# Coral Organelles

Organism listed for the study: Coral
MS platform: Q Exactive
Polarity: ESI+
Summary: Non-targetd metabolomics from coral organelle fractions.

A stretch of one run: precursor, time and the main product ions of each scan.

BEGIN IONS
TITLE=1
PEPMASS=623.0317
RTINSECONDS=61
290.9234 7
331.9542 11
351.9598 10
393.9705 25
413.9760 17
415.9707 16
455.9848 16
457.9818 8
475.9937 25
477.9883 41
540.0054 100
541.0048 14
558.0152 38
623.0320 92
END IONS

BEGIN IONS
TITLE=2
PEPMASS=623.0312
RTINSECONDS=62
289.9427 5
331.9530 11
351.9598 9
393.9697 22
413.9742 13
415.9706 15
455.9854 18
457.9818 7
475.9923 21
477.9881 40
540.0031 100
541.0072 13
558.0148 37
623.0297 91
END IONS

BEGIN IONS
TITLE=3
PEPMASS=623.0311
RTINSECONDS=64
289.9416 6
331.9530 14
351.9590 9
393.9699 22
413.9757 15
415.9710 15
455.9860 18
457.9818 6
475.9929 21
477.9885 38
540.0068 98
541.0101 13
558.0178 35
623.0328 100
END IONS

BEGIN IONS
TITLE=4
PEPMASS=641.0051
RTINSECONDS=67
216.9809 7
321.2707 6
373.9797 6
455.9836 7
478.0138 8
522.0106 6
539.9916 11
542.0158 9
543.0040 8
582.0148 15
602.0258 100
603.0318 27
622.0325 7
641.0131 6
END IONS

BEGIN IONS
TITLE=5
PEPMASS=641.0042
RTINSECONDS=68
223.1399 4
326.2155 4
444.7892 5
474.9684 4
540.0153 6
582.0165 12
602.0230 100
602.9821 9
603.0181 14
604.0113 4
612.0117 5
630.9756 5
631.0056 5
END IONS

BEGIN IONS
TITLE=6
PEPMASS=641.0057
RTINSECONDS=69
393.9653 5
455.9800 5
462.9503 4
517.9750 4
545.0536 5
582.0181 5
583.0155 4
601.9419 8
602.0235 100
603.0269 12
641.0004 6
END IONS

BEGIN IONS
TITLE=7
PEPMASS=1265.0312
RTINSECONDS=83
622.0259 4
643.9357 13
644.0110 100
644.8443 4
645.0128 22
END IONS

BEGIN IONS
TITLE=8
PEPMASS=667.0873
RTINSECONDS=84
267.9410 2
382.8881 2
398.9801 2
413.9787 4
446.7610 2
455.9838 5
531.0695 2
540.0090 11
541.0269 2
562.0136 2
602.0282 3
621.9698 9
622.0325 100
623.0389 16
END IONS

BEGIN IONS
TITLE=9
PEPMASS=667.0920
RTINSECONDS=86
182.9724 3
285.0065 3
328.0074 3
333.9494 3
350.8701 4
415.9594 3
455.9608 3
539.9985 12
602.0139 6
622.0294 100
622.9468 3
623.0332 10
END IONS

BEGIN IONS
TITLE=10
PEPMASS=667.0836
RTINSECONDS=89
143.9717 4
329.9321 5
363.0276 3
457.9782 4
476.0081 4
540.0081 13
551.7485 5
558.0040 6
602.0215 10
621.9185 4
622.0302 100
623.0322 10
END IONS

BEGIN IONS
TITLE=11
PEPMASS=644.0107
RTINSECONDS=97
269.9903 7
290.9282 6
390.9988 6
393.9631 5
455.9864 6
509.1676 6
518.0069 11
582.0283 10
601.8003 6
602.0311 100
603.0383 19
637.9756 8
639.9922 11
644.0135 67
END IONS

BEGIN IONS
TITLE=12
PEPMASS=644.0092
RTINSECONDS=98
311.9366 5
443.0130 4
457.9947 5
517.9885 8
539.9991 7
562.0113 8
582.0117 10
602.0260 100
603.0256 13
604.0332 10
617.9765 5
637.9725 9
639.9821 5
644.0093 37
END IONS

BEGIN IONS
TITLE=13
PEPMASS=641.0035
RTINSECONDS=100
124.0415 6
248.9752 6
262.9958 8
332.9666 8
396.9396 6
518.0125 7
539.9936 11
562.0253 6
582.0193 10
601.9561 10
602.0189 100
603.0298 17
619.9497 7
640.9962 9
END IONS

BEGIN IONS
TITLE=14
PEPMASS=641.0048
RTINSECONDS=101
125.9933 4
328.9070 4
354.0164 4
452.7238 4
517.9966 9
538.0120 8
540.0246 5
582.0124 8
596.0609 4
597.9616 5
602.0229 100
603.0264 14
604.0225 5
616.1111 4
END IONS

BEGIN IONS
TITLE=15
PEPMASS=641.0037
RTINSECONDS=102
295.0805 5
372.9614 7
518.0084 12
523.7579 5
540.0229 8
540.9758 6
552.7731 5
562.0042 6
582.0156 19
602.0221 100
603.0128 43
604.0264 13
604.8632 5
641.0099 24
END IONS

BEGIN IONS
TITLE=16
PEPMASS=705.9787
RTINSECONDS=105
208.0100 7
276.9802 7
290.9244 8
470.3687 8
582.0193 8
602.0250 24
603.0493 6
622.0214 6
644.0103 100
645.0221 7
659.9407 6
665.9781 8
678.9860 8
685.9676 13
END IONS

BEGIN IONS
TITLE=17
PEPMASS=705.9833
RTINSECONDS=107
361.0146 6
382.1009 7
392.9709 6
455.9183 6
475.9966 6
558.8346 6
582.0172 10
602.0139 20
644.0114 100
645.0054 9
645.0394 8
646.0189 6
685.9772 11
705.9827 55
END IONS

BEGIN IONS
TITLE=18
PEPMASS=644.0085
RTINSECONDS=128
167.9899 7
393.9747 7
435.9824 9
455.9926 14
477.9925 9
538.0153 9
540.0204 10
581.9941 7
599.9942 7
602.0203 100
603.0269 32
604.0280 8
639.9967 8
644.0138 35
END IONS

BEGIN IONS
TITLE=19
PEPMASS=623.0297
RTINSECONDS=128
289.9402 7
331.9483 11
351.9572 9
393.9639 19
413.9751 13
415.9675 12
455.9846 17
457.9745 7
475.9923 19
477.9854 38
540.0025 92
541.0071 12
558.0161 28
623.0289 100
END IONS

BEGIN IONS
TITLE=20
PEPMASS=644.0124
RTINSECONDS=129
145.0188 7
206.9731 8
286.9407 7
300.9846 7
455.9931 14
561.9931 7
582.0109 19
601.9619 7
602.0189 100
603.0278 18
637.9858 10
639.9603 7
639.9824 8
644.0113 77
END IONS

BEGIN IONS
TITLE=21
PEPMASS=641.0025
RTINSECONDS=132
286.9230 3
518.0081 6
539.9894 5
582.0117 9
601.8191 3
601.9555 8
602.0250 100
603.0259 10
604.0121 5
640.9962 11
END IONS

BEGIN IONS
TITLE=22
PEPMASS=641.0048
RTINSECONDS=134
121.1014 5
188.0018 4
372.9295 5
455.9932 9
457.9582 4
477.1301 5
539.0064 6
540.0047 5
569.7158 4
582.0167 11
602.0214 100
603.0256 16
637.9887 6
641.0049 12
END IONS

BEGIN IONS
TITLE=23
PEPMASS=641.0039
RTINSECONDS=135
107.9607 4
305.8372 4
415.9763 4
455.9882 6
518.3483 5
540.0016 10
582.0118 14
583.0139 4
601.0187 4
601.9261 5
602.0202 100
603.0173 5
604.0225 4
641.0006 13
END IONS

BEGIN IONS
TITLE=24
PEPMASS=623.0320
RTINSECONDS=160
289.9362 8
331.9490 12
351.9536 9
393.9645 25
413.9694 15
415.9651 14
455.9811 19
457.9742 6
475.9861 22
477.9824 38
540.0001 100
541.0019 13
558.0098 32
623.0275 91
END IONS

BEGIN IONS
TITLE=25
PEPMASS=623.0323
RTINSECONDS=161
289.9427 9
331.9527 13
351.9582 9
393.9691 23
413.9754 14
415.9727 14
455.9847 19
457.9807 7
475.9935 21
477.9889 39
540.0049 100
541.0060 13
558.0161 31
623.0318 87
END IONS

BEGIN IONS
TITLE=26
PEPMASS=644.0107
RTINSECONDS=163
352.9217 7
398.9730 9
456.0075 11
537.9969 7
582.0295 19
583.0099 9
601.9036 9
602.0289 100
603.0272 14
617.9730 7
618.9774 8
640.9972 8
641.5052 11
644.0091 51
END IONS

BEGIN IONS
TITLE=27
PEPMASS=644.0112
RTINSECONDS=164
231.0910 6
371.9629 6
455.9838 14
518.0040 11
518.9894 7
538.0201 9
539.9956 9
582.0211 15
602.0230 100
603.0212 25
619.9675 8
637.9951 7
639.9574 11
644.0127 27
END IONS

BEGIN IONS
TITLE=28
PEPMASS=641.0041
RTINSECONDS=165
291.7139 5
410.0537 5
435.9941 4
517.9936 4
521.0092 4
540.0376 4
563.0325 4
582.0073 18
601.9030 4
601.9542 4
602.0239 100
603.0257 12
637.9808 6
641.0131 19
END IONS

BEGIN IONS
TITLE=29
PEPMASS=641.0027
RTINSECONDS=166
377.2055 3
457.9744 4
500.0916 3
504.9423 3
517.9951 6
539.9712 4
582.0161 7
601.9005 5
601.9453 4
602.0235 100
603.0324 15
604.0409 4
623.9872 3
638.4139 4
END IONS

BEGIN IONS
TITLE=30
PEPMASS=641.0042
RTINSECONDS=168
202.9493 5
284.1550 5
331.2094 5
518.0032 8
538.0046 6
540.0183 4
546.9922 5
582.0203 16
583.0244 5
601.9536 17
602.0211 100
603.0262 21
604.0342 12
622.0428 9
END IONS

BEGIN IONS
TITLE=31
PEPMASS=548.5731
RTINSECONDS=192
112.0767 6
116.9687 7
120.0798 6
154.1199 7
159.0435 9
159.0655 100
160.0685 8
164.1089 6
238.0725 6
242.1619 7
267.1756 7
275.0392 12
317.0556 21
543.0233 6
END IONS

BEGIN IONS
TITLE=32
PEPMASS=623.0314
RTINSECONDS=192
289.9426 9
331.9514 12
351.9595 10
393.9692 23
413.9748 17
415.9709 14
455.9869 24
457.9806 8
475.9923 25
477.9882 40
540.0053 100
541.0072 14
558.0178 36
623.0318 86
END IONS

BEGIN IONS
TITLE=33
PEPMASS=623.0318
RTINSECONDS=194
289.9420 8
331.9544 14
351.9584 10
393.9688 25
413.9745 16
415.9719 16
455.9867 21
457.9828 8
475.9945 25
477.9883 42
540.0052 100
541.0079 12
558.0153 36
623.0319 93
END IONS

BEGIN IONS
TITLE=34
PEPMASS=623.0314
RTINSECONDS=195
289.9415 8
329.9569 6
331.9539 11
351.9596 9
393.9692 27
413.9769 15
415.9710 14
455.9866 20
475.9928 25
477.9877 44
540.0048 100
541.0089 12
558.0164 35
623.0316 90
END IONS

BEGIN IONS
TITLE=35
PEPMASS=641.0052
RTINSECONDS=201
138.0901 16
156.1044 11
164.1071 9
195.1138 12
237.1608 7
489.3011 8
518.0093 9
539.9973 7
562.0031 9
582.0103 9
602.0266 100
603.0185 18
622.0218 13
629.4046 7
END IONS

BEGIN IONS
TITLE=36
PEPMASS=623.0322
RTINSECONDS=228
289.9421 6
331.9523 12
351.9583 9
393.9699 23
413.9769 17
415.9713 13
455.9870 22
457.9817 8
475.9941 24
477.9883 42
540.0056 100
541.0091 14
558.0165 36
623.0324 87
END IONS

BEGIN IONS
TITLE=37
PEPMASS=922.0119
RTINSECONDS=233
174.0515 3
195.1097 3
255.0800 3
325.6776 2
403.2632 2
622.0110 3
721.7957 3
722.9840 3
854.3720 3
899.1283 2
908.1959 3
915.9902 2
918.9887 4
921.9982 100
END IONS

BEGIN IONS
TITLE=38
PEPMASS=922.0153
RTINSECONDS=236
112.0771 4
124.0757 4
138.0930 10
150.0903 6
164.1133 5
190.1245 7
196.1098 5
221.1277 7
389.7596 4
754.3596 4
831.5751 5
840.1860 5
866.8530 5
922.0209 100
END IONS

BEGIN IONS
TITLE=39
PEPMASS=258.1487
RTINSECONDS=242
140.9166 5
149.1316 6
165.9431 6
174.0902 6
196.9051 6
201.1085 7
215.0944 91
216.0986 44
256.2565 6
258.1460 100
END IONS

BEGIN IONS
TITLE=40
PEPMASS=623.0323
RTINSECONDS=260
289.9441 9
331.9521 14
351.9601 8
393.9689 23
413.9767 13
415.9719 16
455.9883 21
457.9807 7
475.9940 25
477.9894 43
540.0076 100
541.0037 12
558.0178 31
623.0358 89
END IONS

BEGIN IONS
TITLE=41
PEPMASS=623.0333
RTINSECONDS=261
289.9420 7
290.9277 7
331.9523 12
351.9583 9
393.9697 25
413.9763 16
415.9711 12
455.9872 21
475.9934 28
477.9896 42
540.0061 96
541.0085 11
558.0168 35
623.0334 100
END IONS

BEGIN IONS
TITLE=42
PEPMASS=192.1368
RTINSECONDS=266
100.9681 6
105.0714 5
107.0502 8
107.0753 7
109.0654 14
119.0483 100
120.0501 9
132.9226 6
135.0435 37
173.0801 8
192.1361 15
END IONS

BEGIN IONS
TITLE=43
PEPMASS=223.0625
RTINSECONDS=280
96.9401 17
98.9698 12
148.0245 15
155.0146 13
160.0691 13
166.9849 44
169.0318 12
171.0126 12
188.9827 17
191.0019 22
207.0314 100
209.0087 45
209.9801 12
210.0112 21
END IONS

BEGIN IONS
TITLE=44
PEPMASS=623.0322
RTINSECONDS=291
289.9407 8
331.9514 13
351.9583 9
393.9667 25
413.9728 16
415.9708 15
455.9849 22
457.9800 7
475.9910 24
477.9867 43
540.0046 100
541.0081 14
558.0157 33
623.0306 93
END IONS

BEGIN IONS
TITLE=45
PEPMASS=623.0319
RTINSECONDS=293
289.9411 7
331.9527 12
351.9587 9
393.9694 22
413.9753 15
415.9697 15
455.9860 20
457.9835 7
475.9919 25
477.9882 38
540.0053 100
541.0081 11
558.0145 33
623.0306 87
END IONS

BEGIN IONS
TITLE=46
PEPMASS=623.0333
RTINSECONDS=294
331.9526 11
351.9595 10
353.9572 5
393.9718 24
413.9783 14
415.9727 14
455.9877 20
475.9940 19
477.9904 41
478.9880 5
540.0069 100
541.0102 11
558.0169 34
623.0340 94
END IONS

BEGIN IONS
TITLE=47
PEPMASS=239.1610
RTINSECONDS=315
129.0692 20
142.0778 15
190.9590 14
197.0929 14
201.0837 14
215.0969 69
216.0595 16
217.0526 14
233.1081 100
233.1404 14
END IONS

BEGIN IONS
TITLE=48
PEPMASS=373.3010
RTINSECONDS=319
139.0473 7
203.0299 5
212.9222 5
219.0822 6
228.9674 5
249.9044 8
254.1940 8
254.2461 100
255.2484 29
261.0677 6
270.9595 6
286.9331 7
301.1634 6
313.9472 5
END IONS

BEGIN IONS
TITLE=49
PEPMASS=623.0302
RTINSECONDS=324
289.9427 8
331.9543 11
351.9567 10
393.9684 28
413.9760 15
415.9707 15
455.9862 19
457.9807 8
475.9923 24
477.9864 38
540.0047 100
541.0059 13
558.0145 32
623.0299 97
END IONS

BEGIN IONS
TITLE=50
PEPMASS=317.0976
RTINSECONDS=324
152.1383 5
167.0386 5
172.1205 5
195.0366 6
223.0016 6
233.1048 5
251.1177 5
261.0362 20
265.1248 9
279.2261 7
317.0978 100
END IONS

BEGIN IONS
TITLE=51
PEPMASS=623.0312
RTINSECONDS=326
289.9389 8
331.9511 13
351.9565 9
353.9541 6
393.9646 25
413.9724 16
415.9672 14
455.9841 20
457.9779 8
475.9871 21
477.9845 41
539.9978 100
541.0055 11
558.0114 33
END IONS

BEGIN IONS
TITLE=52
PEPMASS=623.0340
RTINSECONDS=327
289.9406 6
331.9524 10
351.9593 8
393.9687 21
413.9763 15
415.9732 14
455.9868 20
457.9815 7
475.9933 22
477.9900 41
540.0082 100
541.0114 14
558.0192 32
623.0335 91
END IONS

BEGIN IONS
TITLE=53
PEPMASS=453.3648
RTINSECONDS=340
109.1037 4
154.9096 4
163.1495 4
176.8876 3
183.0083 3
195.1138 4
209.1922 5
210.1843 100
211.1859 21
227.2150 16
247.1232 9
369.2065 4
416.2613 4
418.3532 4
END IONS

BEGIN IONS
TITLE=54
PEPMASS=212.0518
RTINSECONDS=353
109.0100 30
110.0160 5
134.0100 6
137.1058 5
174.9925 4
192.9736 5
212.0512 100
END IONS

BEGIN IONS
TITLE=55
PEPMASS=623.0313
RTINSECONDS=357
289.9393 7
331.9537 12
351.9591 9
393.9678 23
413.9748 16
415.9702 14
455.9871 20
457.9814 7
475.9917 24
477.9888 42
540.0045 100
541.0090 13
558.0137 36
623.0316 86
END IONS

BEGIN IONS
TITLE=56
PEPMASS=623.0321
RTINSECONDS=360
289.9423 7
331.9517 12
351.9585 12
393.9705 26
413.9763 16
415.9725 15
455.9861 23
457.9832 7
475.9919 25
477.9886 43
540.0053 100
541.0081 12
558.0169 36
623.0323 97
END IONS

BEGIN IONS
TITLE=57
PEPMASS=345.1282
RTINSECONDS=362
123.0799 4
149.0225 100
192.0888 4
210.0332 4
219.0696 4
225.0969 4
228.1329 4
245.0829 9
247.0251 4
261.1347 6
279.1548 4
303.0844 70
304.0855 11
345.1320 21
END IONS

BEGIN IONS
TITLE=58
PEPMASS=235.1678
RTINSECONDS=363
105.0671 5
107.0878 4
110.9772 4
123.0459 9
135.0783 3
163.0721 4
164.0763 3
169.9833 3
179.1062 100
180.1073 15
218.9197 3
219.1344 4
220.1343 4
235.1715 56
END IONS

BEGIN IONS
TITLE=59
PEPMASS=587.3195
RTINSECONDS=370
117.0570 6
184.0700 9
236.0865 4
306.7370 4
306.9034 6
329.1437 4
347.0478 5
367.1485 4
400.6652 7
425.2626 10
455.9922 5
479.0168 5
558.0187 17
587.3198 100
END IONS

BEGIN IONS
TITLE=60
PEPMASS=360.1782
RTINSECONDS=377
105.0337 100
106.0380 11
117.0020 2
160.9895 3
163.0753 97
164.0793 11
165.0445 2
166.0692 2
183.0512 2
185.0101 2
242.2318 2
263.1143 2
280.9661 2
301.0395 3
END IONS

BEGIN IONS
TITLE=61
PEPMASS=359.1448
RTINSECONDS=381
121.0302 1
149.0238 14
150.0254 1
169.0052 1
245.0762 2
247.0226 1
271.0833 1
297.0667 2
303.0838 19
304.0843 2
305.0836 1
315.0737 1
355.0685 1
359.1458 100
END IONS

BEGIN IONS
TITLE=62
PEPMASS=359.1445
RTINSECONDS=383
148.9981 4
149.0235 100
150.0257 9
171.0049 3
189.0131 3
207.0543 4
245.0733 10
246.0853 3
253.0744 6
267.2198 3
297.0510 3
301.1369 5
303.0788 56
304.0786 10
END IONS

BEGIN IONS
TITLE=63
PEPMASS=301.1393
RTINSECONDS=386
131.0883 6
149.0482 9
155.0729 8
167.0633 6
167.9948 6
224.1984 7
245.0955 6
257.1363 10
263.0975 6
267.0053 6
271.0801 24
289.1025 5
297.0603 7
301.1386 100
END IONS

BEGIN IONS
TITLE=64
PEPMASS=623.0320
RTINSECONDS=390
289.9410 8
331.9531 13
351.9575 11
393.9697 23
413.9748 15
415.9719 16
455.9858 20
457.9839 10
475.9908 22
477.9883 37
540.0041 100
541.0065 15
558.0135 35
623.0307 86
END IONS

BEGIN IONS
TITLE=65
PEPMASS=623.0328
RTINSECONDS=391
289.9435 10
331.9534 15
351.9617 11
393.9703 22
413.9800 15
415.9755 15
455.9864 20
457.9830 8
475.9976 20
477.9915 35
540.0093 100
541.0131 12
558.0192 33
623.0375 82
END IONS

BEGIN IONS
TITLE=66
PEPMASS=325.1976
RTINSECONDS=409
97.1056 10
167.0671 6
184.2139 8
186.2219 10
187.2378 5
191.1378 6
214.0349 7
234.1944 7
269.1371 14
270.1345 8
272.8974 8
325.1984 100
END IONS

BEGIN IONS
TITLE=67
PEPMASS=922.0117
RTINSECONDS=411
133.9966 6
146.9812 7
184.0752 12
222.8898 6
301.1433 13
301.2251 9
320.2176 6
346.1892 5
373.1720 6
522.9189 6
582.1100 6
685.4805 6
789.9871 8
922.0162 100
END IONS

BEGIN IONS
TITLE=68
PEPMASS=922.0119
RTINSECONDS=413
193.0860 6
227.2169 5
301.1425 20
303.1290 7
346.2452 7
444.3497 7
521.0223 6
648.9412 5
922.0154 100
END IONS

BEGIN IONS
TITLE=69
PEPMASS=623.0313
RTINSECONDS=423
289.9422 8
331.9541 14
351.9611 9
393.9695 23
413.9767 13
415.9717 17
455.9856 21
457.9813 7
475.9932 21
477.9875 39
540.0045 100
541.0081 10
558.0154 30
623.0319 97
END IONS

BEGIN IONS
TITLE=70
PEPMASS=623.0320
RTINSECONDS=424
289.9408 8
331.9525 15
351.9639 11
393.9691 26
413.9753 19
415.9704 17
455.9874 23
457.9794 7
475.9913 26
477.9885 45
540.0051 100
541.0097 13
558.0156 38
623.0323 87
END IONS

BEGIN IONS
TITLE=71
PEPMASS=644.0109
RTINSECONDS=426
104.1088 100
105.1139 3
132.0733 2
132.1044 39
149.0976 3
223.2090 2
249.1723 3
281.0716 3
281.2029 3
339.1241 2
357.1867 2
359.1413 6
520.2731 2
644.0035 4
END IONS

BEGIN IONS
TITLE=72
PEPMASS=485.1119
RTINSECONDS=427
132.1051 6
223.0597 11
225.0448 14
225.0652 9
226.0147 7
227.0040 6
227.0407 15
230.2576 6
236.0481 6
300.0119 7
301.0653 15
302.0487 6
305.0765 6
485.1076 100
END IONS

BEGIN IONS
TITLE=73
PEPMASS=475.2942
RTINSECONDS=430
175.0149 3
193.1137 3
246.9571 3
251.0466 100
252.0258 12
252.0506 11
307.1068 72
308.1167 22
363.1676 40
364.1235 4
364.1682 13
417.1992 3
472.3174 3
473.3482 3
END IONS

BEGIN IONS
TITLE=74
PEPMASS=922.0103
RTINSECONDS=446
121.1007 5
157.0033 6
172.0102 6
184.0743 8
301.1348 19
321.9203 7
378.9225 6
467.2211 6
471.9493 6
473.0424 7
519.2038 6
678.0112 6
790.0008 5
922.0120 100
END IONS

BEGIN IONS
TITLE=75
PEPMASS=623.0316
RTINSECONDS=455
289.9417 7
331.9513 15
351.9611 10
393.9711 24
413.9752 17
415.9725 16
455.9853 21
457.9815 7
475.9946 28
477.9892 45
540.0057 100
541.0097 11
558.0171 41
623.0316 82
END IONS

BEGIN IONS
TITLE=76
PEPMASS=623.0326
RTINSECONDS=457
289.9421 12
331.9517 16
351.9572 10
393.9680 28
413.9777 18
415.9736 13
455.9883 26
457.9809 9
475.9932 27
477.9892 45
540.0044 100
541.0082 16
558.0162 38
623.0303 88
END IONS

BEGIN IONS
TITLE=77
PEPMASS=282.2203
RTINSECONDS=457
97.1028 2
106.0652 3
129.1521 2
134.0967 70
135.0967 10
170.0947 5
210.1286 13
211.0690 2
211.1333 17
212.1387 4
213.8682 2
224.1453 2
243.1205 3
282.2198 100
END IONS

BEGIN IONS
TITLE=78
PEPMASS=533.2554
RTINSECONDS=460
339.2887 4
476.2188 4
477.2746 9
487.2451 5
489.2725 6
500.2292 16
501.2230 6
505.2533 5
515.2421 100
516.2454 35
517.2477 8
518.2321 4
531.4016 4
533.2524 46
END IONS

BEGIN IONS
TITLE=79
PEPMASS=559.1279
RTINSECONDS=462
223.0625 9
224.0597 6
225.0426 8
225.0612 7
270.9766 4
285.0110 10
288.0054 6
299.0576 9
300.0482 3
301.0576 9
304.0253 4
355.0720 5
357.0654 7
559.1282 100
END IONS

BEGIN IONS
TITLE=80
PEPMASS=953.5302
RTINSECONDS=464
173.1274 3
228.0026 2
259.2063 3
331.2227 5
333.2354 2
347.0846 3
423.2157 2
517.2637 3
677.3091 14
678.3255 9
679.3158 14
680.3120 5
792.4626 4
953.5175 100
END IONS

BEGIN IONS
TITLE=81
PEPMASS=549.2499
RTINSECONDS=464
448.2214 14
476.2159 11
477.2598 100
478.2036 8
478.2652 18
493.2210 9
493.2562 10
503.2420 48
504.2465 32
505.2531 44
506.2631 17
521.2490 17
531.2405 15
549.2440 87
END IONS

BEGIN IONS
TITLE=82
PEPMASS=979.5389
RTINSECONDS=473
331.2245 1
332.2273 2
347.0936 1
359.2587 1
405.1380 1
515.2574 1
677.3128 10
678.3229 3
705.3441 8
706.3489 3
707.3525 1
817.4795 2
818.4839 1
979.5385 100
END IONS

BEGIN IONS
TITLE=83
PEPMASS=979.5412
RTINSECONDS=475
331.2246 1
359.2579 1
405.1339 2
515.2596 1
677.3149 12
678.3174 4
679.3202 1
705.3462 7
706.3483 5
707.3486 1
817.4848 2
818.4849 1
819.4949 1
979.5378 100
END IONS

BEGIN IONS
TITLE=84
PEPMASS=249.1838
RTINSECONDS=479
103.0570 11
124.0834 8
133.0661 59
134.0750 6
142.9885 6
145.0677 7
148.0872 25
150.0659 20
161.0951 100
162.1040 14
173.1241 7
176.1136 6
END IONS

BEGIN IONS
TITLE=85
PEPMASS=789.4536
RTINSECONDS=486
121.1071 8
175.1119 7
184.0721 100
184.8851 9
212.1246 7
221.0816 7
243.0780 8
294.9902 8
301.0098 7
482.3528 10
487.2414 8
515.2574 41
516.2572 29
789.4588 63
END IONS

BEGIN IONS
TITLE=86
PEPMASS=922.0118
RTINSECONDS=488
178.9048 5
242.8534 6
247.9891 6
321.2354 5
329.2475 5
359.9113 4
537.2784 5
585.4149 12
586.3864 5
922.0125 100
END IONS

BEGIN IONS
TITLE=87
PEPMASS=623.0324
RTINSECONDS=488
269.9351 7
289.9419 8
331.9502 15
393.9669 25
413.9759 14
415.9694 13
455.9869 23
457.9802 7
475.9909 26
477.9868 48
540.0043 100
541.0068 16
558.0140 34
623.0290 82
END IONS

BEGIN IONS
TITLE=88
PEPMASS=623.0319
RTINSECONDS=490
331.9533 12
351.9570 10
393.9682 24
413.9757 13
415.9722 13
455.9837 23
457.9838 8
475.9944 26
477.9883 40
478.9872 8
540.0037 100
541.0107 11
558.0178 34
623.0322 75
END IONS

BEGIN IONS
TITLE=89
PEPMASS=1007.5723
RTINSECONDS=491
121.0631 3
270.2319 3
274.0396 3
284.8110 4
315.1919 3
359.2587 3
386.2757 3
679.3388 6
705.3392 14
706.3454 8
709.3848 3
731.3537 7
846.5325 6
1007.5670 100
END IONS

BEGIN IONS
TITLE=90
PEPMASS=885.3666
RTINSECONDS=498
119.0857 100
120.0873 24
377.0540 21
495.1333 22
571.1744 21
649.2108 38
650.2177 23
689.2384 38
690.2443 16
767.3068 56
768.3052 31
769.2820 15
807.3246 35
885.3742 60
END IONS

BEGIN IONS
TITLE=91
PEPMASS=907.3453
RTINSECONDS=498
119.0897 2
165.0842 3
281.0689 2
282.8107 3
343.7727 2
400.9514 2
460.0331 3
515.2088 3
572.1703 3
604.5790 2
612.2260 3
730.2001 2
743.4689 2
907.3488 100
END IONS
